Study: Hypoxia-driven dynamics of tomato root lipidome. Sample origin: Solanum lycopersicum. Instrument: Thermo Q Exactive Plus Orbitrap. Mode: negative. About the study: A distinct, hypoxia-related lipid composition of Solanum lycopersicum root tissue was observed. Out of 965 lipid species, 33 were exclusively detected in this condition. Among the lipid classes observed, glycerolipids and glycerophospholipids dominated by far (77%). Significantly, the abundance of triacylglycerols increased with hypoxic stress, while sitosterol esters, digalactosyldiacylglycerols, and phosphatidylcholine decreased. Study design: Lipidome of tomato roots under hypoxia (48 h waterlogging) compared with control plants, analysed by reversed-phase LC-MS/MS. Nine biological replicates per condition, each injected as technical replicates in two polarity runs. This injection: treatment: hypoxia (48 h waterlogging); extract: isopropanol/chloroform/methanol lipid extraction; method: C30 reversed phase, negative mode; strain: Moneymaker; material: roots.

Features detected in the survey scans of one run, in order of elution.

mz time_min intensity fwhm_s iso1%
837.483 9.25 2.4e5 6 52
228.905 9.25 8.2e4 74 -
144.916 9.25 7.0e4 22 -
256.906 9.28 2.9e5 33 -
112.980 9.28 1.4e5 43 -
853.488 9.31 6.1e5 8 51
199.850 9.31 5.9e5 32 23
330.857 9.31 1.0e5 38 -
332.855 9.31 7.1e4 41 -
303.899 9.33 5.2e5 30 -
594.378 9.33 2.7e5 13 37
160.934 9.33 1.3e5 54 -
157.900 9.33 1.2e5 132 -
112.945 9.33 1.0e5 32 -
144.928 9.33 8.9e4 30 -
127.039 9.33 7.1e4 62 -
197.856 9.33 6.8e4 32 -
645.461 9.39 8.2e4 13 48
112.980 9.41 1.5e5 16 -
207.139 9.41 8.8e4 162 -
789.480 9.44 2.8e5 13 44
115.915 9.44 1.4e5 31 -
158.967 9.44 1.3e5 22 -
665.417 9.44 1.3e5 13 49
732.461 9.44 7.9e4 14 -
820.513 9.44 6.8e4 14 -
669.459 9.47 1.5e5 14 44
608.393 9.47 1.2e5 16 32
588.431 9.47 1.2e5 11 37
842.556 9.50 1.1e5 19 53
633.438 9.50 8.8e4 13 38
338.858 9.50 8.7e4 40 -
417.876 9.52 1.9e5 32 -
260.899 9.52 1.6e5 35 -
304.898 9.52 1.5e5 30 -
418.876 9.52 8.8e4 26 -
335.856 9.52 8.6e4 40 -
244.849 9.52 6.2e4 30 -
259.901 9.55 5.6e5 33 -
697.490 9.55 2.2e5 14 50
257.908 9.55 1.1e5 27 -
242.906 9.55 8.5e4 51 -
301.904 9.55 6.0e4 16 -
201.858 9.58 3.2e5 33 -
117.924 9.58 1.7e5 10 -
115.916 9.58 1.0e5 21 -
607.422 9.60 1.9e5 11 33
341.306 9.60 1.8e5 16 29
144.916 9.60 8.7e4 29 -
226.978 9.63 2.2e5 53 -
112.998 9.63 7.2e4 13 -
112.980 9.66 1.5e5 40 -
407.169 9.66 7.8e4 47 -
221.082 9.66 6.0e4 34 -
706.446 9.68 4.9e5 16 40
100.925 9.68 4.9e5 16 -
130.928 9.68 4.0e5 21 -
138.018 9.68 2.1e5 334 -
405.337 9.68 8.2e4 10 -
158.968 9.71 1.4e5 40 -
158.969 9.71 1.2e5 8 -
159.040 9.71 9.4e4 35 -
765.471 9.74 1.1e5 18 -
158.981 9.76 1.3e5 22 -
152.034 9.76 6.1e4 145 -
145.086 9.79 1.0e5 16 -
619.422 9.84 3.4e5 16 35
683.474 9.84 3.3e5 14 43
176.912 9.87 7.5e4 38 -
796.514 9.89 3.3e5 16 54
115.924 9.89 1.5e5 25 -
144.928 9.89 8.4e4 18 -
121.028 9.92 3.0e5 259 -
134.921 9.92 2.5e5 34 -
117.924 9.92 2.1e5 21 -
158.982 9.92 1.5e5 21 -
106.917 9.92 8.1e4 31 -
647.477 9.92 6.3e4 18 58
100.925 9.95 4.9e5 13 -
130.928 9.95 4.0e5 13 -
116.924 9.95 1.3e5 51 -
115.960 9.95 1.1e5 46 -
144.917 9.95 8.7e4 22 -
144.980 9.95 6.3e4 38 -
116.969 9.95 6.2e4 40 -
101.940 9.97 1.5e5 30 -
202.857 9.97 7.4e4 11 -
119.933 9.97 6.3e4 11 -
711.506 9.97 6.1e4 14 -
117.924 10.00 2.0e5 8 -
112.980 10.00 1.7e5 55 -
590.446 10.00 1.3e5 11 34
160.990 10.00 1.1e5 60 -
112.944 10.03 1.1e5 21 -
115.879 10.03 1.1e5 14 -
144.917 10.03 9.6e4 21 -
257.908 10.03 9.0e4 17 -
838.524 10.03 6.4e4 10 -
633.438 10.05 1.7e5 11 42
477.395 10.08 2.1e5 15 35
597.189 10.08 1.3e5 19 -
638.440 10.11 4.0e5 15 36
669.496 10.18 9.5e4 8 48
730.511 10.18 8.1e4 10 45
839.498 10.20 4.0e5 8 51
708.461 10.22 1.6e5 15 44
829.487 10.22 1.5e5 8 44
697.490 10.24 4.9e5 15 45
817.488 10.24 3.9e5 8 37
146.922 10.24 3.3e5 9 -
762.512 10.24 6.0e4 8 -
728.533 10.28 1.0e5 10 46
806.498 10.28 8.0e4 7 -
608.394 10.31 1.8e5 13 34
109.066 10.31 1.8e5 15 -
115.923 10.31 1.1e5 26 -
109.178 10.31 9.9e4 15 -
159.041 10.31 7.4e4 10 -
144.928 10.31 6.0e4 10 -
100.925 10.39 3.5e5 20 -
838.433 10.39 9.7e4 6 -
621.437 10.42 5.1e5 14 39
114.933 10.42 4.9e5 13 -
222.878 10.42 3.9e5 17 -
136.890 10.42 2.3e5 14 -
190.888 10.42 1.7e5 18 -
334.855 10.42 1.5e5 14 -
198.864 10.42 1.2e5 16 -
330.857 10.42 1.0e5 11 -
780.483 10.42 8.8e4 8 43
332.855 10.42 7.2e4 14 -
112.998 10.42 6.3e4 11 -
219.878 10.44 2.8e5 14 -
220.877 10.44 2.6e5 16 -
216.879 10.44 2.2e5 22 -
336.856 10.44 2.1e5 18 14
224.880 10.44 1.5e5 17 -
221.878 10.44 1.4e5 17 -
218.878 10.44 1.4e5 18 -
188.887 10.44 1.1e5 14 -
333.856 10.44 1.1e5 14 -
187.888 10.44 1.1e5 11 -
184.889 10.44 1.1e5 14 -
335.856 10.44 8.9e4 50 -
189.888 10.44 8.1e4 13 -
135.894 10.44 7.8e4 48 -
157.900 10.47 1.1e5 51 -
770.498 10.53 9.9e4 16 67
574.451 10.55 1.5e5 10 41
712.491 10.55 1.5e5 8 52
602.447 10.55 8.0e4 5 -
100.925 10.58 4.6e5 10 -
591.430 10.58 2.4e5 8 39
810.529 10.58 2.3e5 13 48
616.462 10.58 1.8e5 10 56
158.981 10.58 1.5e5 52 -
115.923 10.58 1.4e5 19 -
595.399 10.58 9.5e4 8 41
164.895 10.58 6.1e4 81 -
114.933 10.60 5.5e5 11 -
112.980 10.60 1.4e5 19 -
401.327 10.60 1.3e5 10 -
128.895 10.60 6.6e4 8 -
353.212 10.60 6.5e4 93 -
643.179 10.63 2.3e5 31 53
789.516 10.63 2.0e5 10 56
115.915 10.63 1.2e5 19 -
597.189 10.63 1.1e5 40 -
843.503 10.63 1.0e5 19 -
160.892 10.63 9.5e4 126 -
469.315 10.63 7.5e4 10 -
592.399 10.63 6.0e4 11 -
134.894 10.66 4.3e5 11 -
437.206 10.66 9.3e4 40 -
598.192 10.66 6.8e4 13 -
711.506 10.66 5.9e4 31 -
772.514 10.69 4.0e5 14 39
115.960 10.69 9.8e4 27 -
784.514 10.69 9.5e4 24 51
159.040 10.69 8.8e4 40 -
583.137 10.69 6.7e4 34 -
729.471 10.71 1.6e5 13 47
805.487 10.71 1.2e5 8 53
260.899 10.71 1.2e5 50 -
210.916 10.71 1.0e5 35 -
144.928 10.71 7.9e4 45 -
127.039 10.71 7.7e4 70 -
112.998 10.71 7.0e4 18 -
116.968 10.71 6.2e4 58 -
214.909 10.71 6.0e4 50 -
206.883 10.71 5.9e4 42 -
259.901 10.74 4.4e5 50 8
303.899 10.74 3.9e5 39 -
201.858 10.74 2.6e5 48 -
342.855 10.74 1.7e5 34 -
274.896 10.74 1.2e5 51 24
200.851 10.74 1.2e5 35 -
338.858 10.74 8.2e4 50 -
100.925 10.77 5.0e5 14 -
119.923 10.77 9.6e4 43 -
156.894 10.77 8.8e4 117 -
197.856 10.77 6.3e4 18 -
202.857 10.77 5.9e4 48 -
130.928 10.79 3.8e5 32 -
160.934 10.79 1.1e5 40 -
176.912 10.79 7.5e4 51 -
228.905 10.79 7.3e4 53 -
742.548 10.79 7.1e4 13 52
816.539 10.79 6.6e4 18 48
161.893 10.79 6.5e4 53 -
199.850 10.82 4.1e5 47 -
213.910 10.82 1.8e5 50 -
162.892 10.82 1.6e5 55 -
115.924 10.82 1.4e5 29 -
116.931 10.82 9.9e4 55 -
159.893 10.82 9.3e4 58 -
304.899 10.82 8.6e4 32 -
842.555 10.82 8.3e4 16 46
242.906 10.82 7.6e4 30 -
629.127 10.82 7.5e4 35 -
116.885 10.82 6.6e4 43 -
618.478 10.85 4.9e5 18 42
226.978 10.85 2.0e5 32 -
417.876 10.85 1.2e5 45 -
116.924 10.85 1.1e5 43 -
418.876 10.85 6.1e4 39 -
824.545 10.87 2.6e5 13 53
778.503 10.87 1.9e5 14 35
257.908 10.87 7.2e4 50 -
597.343 10.90 8.3e4 14 52
643.349 10.90 6.7e4 13 49
515.374 10.93 1.3e5 13 36
682.446 10.93 1.1e5 18 59
261.914 10.93 7.6e4 50 -
343.853 10.93 6.3e4 34 -
112.945 10.95 1.2e5 37 -
115.879 10.95 1.2e5 35 -
158.908 10.95 1.0e5 31 -
144.916 10.95 7.9e4 29 -
118.926 10.98 3.6e5 24 -
722.477 10.98 2.9e5 14 48
752.524 10.98 1.9e5 10 47
158.968 10.98 1.2e5 29 -
114.933 11.01 6.1e5 31 -
256.906 11.01 2.1e5 50 -
112.980 11.01 1.7e5 39 -
115.915 11.01 1.4e5 37 -
567.391 11.01 1.0e5 16 -
667.434 11.01 9.0e4 18 43
523.364 11.01 6.3e4 8 -
717.472 11.03 3.2e5 11 34
113.023 11.03 1.5e5 14 -
158.982 11.03 1.3e5 17 -
115.924 11.03 1.3e5 14 -
115.916 11.03 1.1e5 13 -
115.960 11.03 9.7e4 11 -
957.579 11.03 8.5e4 16 64
112.989 11.03 7.3e4 232 -
130.928 11.06 3.3e5 13 -
793.511 11.06 1.0e5 14 -
116.924 11.06 1.0e5 14 -
112.998 11.06 7.1e4 31 -
115.926 11.06 6.0e4 10 -
815.499 11.09 6.0e5 17 48
456.219 11.09 2.5e5 13 36
411.221 11.09 1.8e5 13 37
564.403 11.09 1.5e5 16 32
696.461 11.09 1.1e5 16 45
840.540 11.09 9.2e4 14 -
684.461 11.11 2.8e5 18 42
744.527 11.11 2.5e5 18 52
842.518 11.11 2.1e5 17 29
526.448 11.11 1.4e5 13 51
115.879 11.11 8.3e4 10 -
794.496 11.11 8.1e4 11 -
158.910 11.11 7.8e4 10 -
159.041 11.11 7.6e4 23 -
640.426 11.11 7.3e4 10 -
920.596 11.14 5.2e5 18 52
112.981 11.14 1.7e5 36 -
115.961 11.14 8.3e4 29 -
594.436 11.14 6.0e4 13 42
819.502 11.17 3.0e5 8 46
725.521 11.17 6.3e4 16 -
146.922 11.19 3.2e5 75 -
776.553 11.19 3.1e5 15 50
741.471 11.19 7.7e4 15 48
623.453 11.19 6.2e4 14 -
973.474 11.24 9.1e4 16 69
841.513 11.26 3.4e5 17 -
711.480 11.30 6.6e4 22 -
887.514 11.31 1.9e5 14 50
764.526 11.32 7.2e4 14 -
824.627 11.34 1.1e5 16 -
112.998 11.35 5.9e4 4 -
877.217 11.42 1.2e5 7 70
765.525 11.42 7.5e4 3 -
933.504 11.45 2.8e5 7 60
575.435 11.48 8.1e4 11 35
789.514 11.50 6.8e4 8 48
739.456 11.53 2.3e5 18 54
112.945 11.53 1.1e5 9 -
799.533 11.53 8.8e4 10 -
112.998 11.53 6.5e4 16 -
112.981 11.56 1.3e5 27 -
303.899 11.56 1.2e5 13 21
256.906 11.56 1.1e5 10 -
341.857 11.56 8.7e4 17 -
336.856 11.56 8.4e4 16 -
116.924 11.56 5.9e4 11 -
133.922 11.58 5.4e5 12 -
200.858 11.58 3.7e5 11 -
782.498 11.58 2.1e5 10 55
259.901 11.58 1.8e5 11 -
710.477 11.58 1.7e5 43 -
112.980 11.58 1.4e5 16 -
655.435 11.58 1.1e5 23 48
201.858 11.58 9.9e4 11 -
226.978 11.58 9.4e4 11 -
176.912 11.58 9.1e4 8 -
115.923 11.58 8.9e4 18 -
597.189 11.58 8.7e4 13 -
113.024 11.58 8.0e4 13 -
213.910 11.58 7.2e4 14 -
160.934 11.58 7.2e4 11 -
115.961 11.58 6.0e4 18 -
765.473 11.58 5.9e4 10 -
787.533 11.61 4.2e5 16 -
643.179 11.61 1.5e5 16 56
199.850 11.61 1.4e5 11 -
115.915 11.61 9.0e4 17 -
600.467 11.61 7.1e4 8 -
342.855 11.61 6.1e4 20 -
819.501 11.64 4.5e5 8 47
714.508 11.64 3.5e5 16 45
740.525 11.64 3.0e5 14 60
812.545 11.64 2.7e5 17 58
765.516 11.64 1.3e5 14 62
437.206 11.64 7.1e4 17 -
134.893 11.72 3.3e5 27 -
602.480 11.72 2.7e5 11 36
588.467 11.72 1.6e5 16 44
561.419 11.72 9.7e4 17 37
791.532 11.74 2.3e5 18 46
836.418 11.82 1.1e5 13 62
885.423 11.82 1.1e5 16 63
146.922 11.84 3.0e5 27 -
884.423 11.86 6.7e4 16 -
736.548 11.86 6.5e4 10 -
769.503 11.88 4.1e5 8 47
732.491 11.88 8.9e4 10 -
469.426 11.88 8.3e4 9 -
774.529 11.91 4.7e5 16 -
483.385 11.91 2.8e5 13 42
383.259 11.91 2.5e5 63 28
829.513 11.91 1.4e5 9 63
112.998 11.91 7.4e4 10 -
740.487 11.93 2.3e5 9 53
843.411 11.93 8.8e4 10 61
115.925 11.93 7.7e4 18 -
115.915 11.96 8.4e4 32 -
487.379 11.96 7.7e4 16 36
112.998 11.96 6.2e4 6 -
159.039 11.99 9.9e4 11 -
115.960 11.99 6.7e4 18 -
160.978 12.01 2.6e5 35 -
780.518 12.01 2.2e5 14 53
411.385 12.01 7.0e4 11 -
101.932 12.04 5.6e5 21 -
838.561 12.04 5.3e5 13 40
127.039 12.04 9.7e4 72 -
754.504 12.04 6.3e4 10 -
158.908 12.07 1.0e5 17 -
497.421 12.09 3.9e5 14 34
158.910 12.09 9.4e4 40 -
791.532 12.09 8.6e4 9 -
858.468 12.12 3.7e5 17 60
775.533 12.12 3.5e5 21 43
748.514 12.12 3.3e5 17 39
870.525 12.12 2.5e5 17 59
815.461 12.12 1.4e5 15 -
812.461 12.12 9.3e4 17 75
830.474 12.12 8.9e4 17 -
731.487 12.14 1.6e5 33 -
479.411 12.14 6.7e4 11 -
997.610 12.14 5.9e4 14 66
118.931 12.16 1.2e5 20 -
112.980 12.16 1.0e5 27 -
130.928 12.19 3.2e5 47 -
118.926 12.19 2.9e5 37 -
340.236 12.19 2.3e5 62 -
134.921 12.19 1.8e5 35 -
160.990 12.19 9.4e4 34 -
483.196 12.19 9.2e4 27 34
115.960 12.19 8.9e4 25 -
144.916 12.19 7.6e4 25 -
146.938 12.19 6.6e4 31 -
131.914 12.22 2.6e5 34 -
194.082 12.22 1.4e5 25 -
128.927 12.22 1.4e5 31 -
